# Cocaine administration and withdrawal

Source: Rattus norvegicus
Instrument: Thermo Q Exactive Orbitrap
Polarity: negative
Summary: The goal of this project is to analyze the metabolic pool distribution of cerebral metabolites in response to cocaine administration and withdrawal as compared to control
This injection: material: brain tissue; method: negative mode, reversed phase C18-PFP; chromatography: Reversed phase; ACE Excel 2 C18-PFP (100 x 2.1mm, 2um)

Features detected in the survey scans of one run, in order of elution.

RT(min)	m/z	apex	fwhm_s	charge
5.78	903.3	3.5e4	14	-
5.78	852.5	1.2e4	4	-
5.78	881.3	1.1e4	4	-
5.78	980.5	1.1e4	8	-
5.78	923.4	1.0e4	4	-
5.78	998.9	9.5e3	5	-
5.78	605.1	9.3e3	5	-
5.78	966.9	9.1e3	11	-
5.78	879.3	7.9e3	3	-
5.78	795.8	7.0e3	3	-
5.78	704.9	5.6e3	3	-
5.79	978.3	1.5e4	13	-
5.79	945.5	1.3e4	7	-
5.79	643.6	1.0e4	3	-
5.79	906.2	1.0e4	3	-
5.79	671.8	9.9e3	4	-
5.79	700.8	9.8e3	3	-
5.79	323.4	9.6e3	3	1
5.79	967.6	9.4e3	4	-
5.79	880.0	9.4e3	1	-
5.79	984.1	8.2e3	5	1
5.79	477.6	5.7e3	8	-
5.80	846.5	3.3e4	4	-
5.80	392.8	2.1e4	6	-
5.80	930.5	1.5e4	3	1
5.80	854.5	1.4e4	5	-
5.80	515.3	7.7e3	3	-
5.80	314.2	6.8e3	2	-
5.80	271.3	6.4e3	7	-
5.80	949.8	6.0e3	3	-
5.81	894.5	2.6e4	3	-
5.81	960.8	1.1e4	3	1
5.81	934.9	1.0e4	1	-
5.81	291.3	2.4e4	3	1
5.81	383.0	2.0e4	3	-
5.81	666.2	1.5e4	5	-
5.81	443.4	1.5e4	3	-
5.81	972.0	1.2e4	3	-
5.81	663.5	1.2e4	3	-
5.81	384.2	1.0e4	4	-
5.81	702.2	9.2e3	4	-
5.81	273.2	9.1e3	2	-
5.81	444.4	8.0e3	5	-
5.81	805.5	7.1e3	4	-
5.81	624.0	7.0e3	5	-
5.81	758.0	6.9e3	5	-
5.81	994.7	6.3e3	5	-
5.81	429.1	6.0e3	3	-
5.82	822.2	3.5e4	23	1
5.82	914.1	2.1e4	11	-
5.82	845.8	2.0e4	6	-
5.82	983.2	1.2e4	4	-
5.82	678.8	1.2e4	3	-
5.82	327.2	1.1e4	2	-
5.82	992.0	9.6e3	7	-
5.82	379.3	9.3e3	2	-
5.82	714.6	8.2e3	4	-
5.82	988.1	7.7e3	4	-
5.82	985.4	7.7e3	8	-
5.82	997.3	6.7e3	3	-
5.82	507.7	6.4e3	5	-
5.82	996.0	5.9e3	3	-
5.83	940.7	2.5e4	4	-
5.83	939.5	2.0e4	7	-
5.83	917.1	1.8e4	2	-
5.83	912.2	1.2e4	6	-
5.83	556.2	1.1e4	2	-
5.83	371.1	8.7e3	3	-
5.83	853.6	8.3e3	4	-
5.83	704.6	6.7e3	3	-
5.83	613.9	6.5e3	7	-
5.83	665.3	1.7e4	8	-
5.83	882.1	1.4e4	5	-
5.83	913.2	1.3e4	5	-
5.83	784.8	1.3e4	10	-
5.83	667.5	1.2e4	11	-
5.83	709.4	1.1e4	10	1
5.83	974.8	9.8e3	6	-
5.83	865.2	9.6e3	4	-
5.83	381.4	9.4e3	2	-
5.83	348.4	8.8e3	3	-
5.83	762.7	8.5e3	6	-
5.83	356.4	8.2e3	4	-
5.83	480.7	6.4e3	3	-
5.83	398.4	5.5e3	8	-
5.83	708.0	5.4e3	2	-
5.84	979.2	1.8e4	3	-
5.84	213.1	1.5e4	3	-
5.84	883.5	1.5e4	7	-
5.84	944.1	1.3e4	3	-
5.84	341.4	9.7e3	4	-
5.84	946.9	9.1e3	3	-
5.84	982.4	7.5e3	4	-
5.84	715.8	7.3e3	3	-
5.84	553.3	5.8e3	4	-
5.85	631.8	2.1e4	14	-
5.85	855.5	1.7e4	14	-
5.85	786.5	1.4e4	6	-
5.85	796.2	1.3e4	2	-
5.85	507.4	9.2e3	2	-
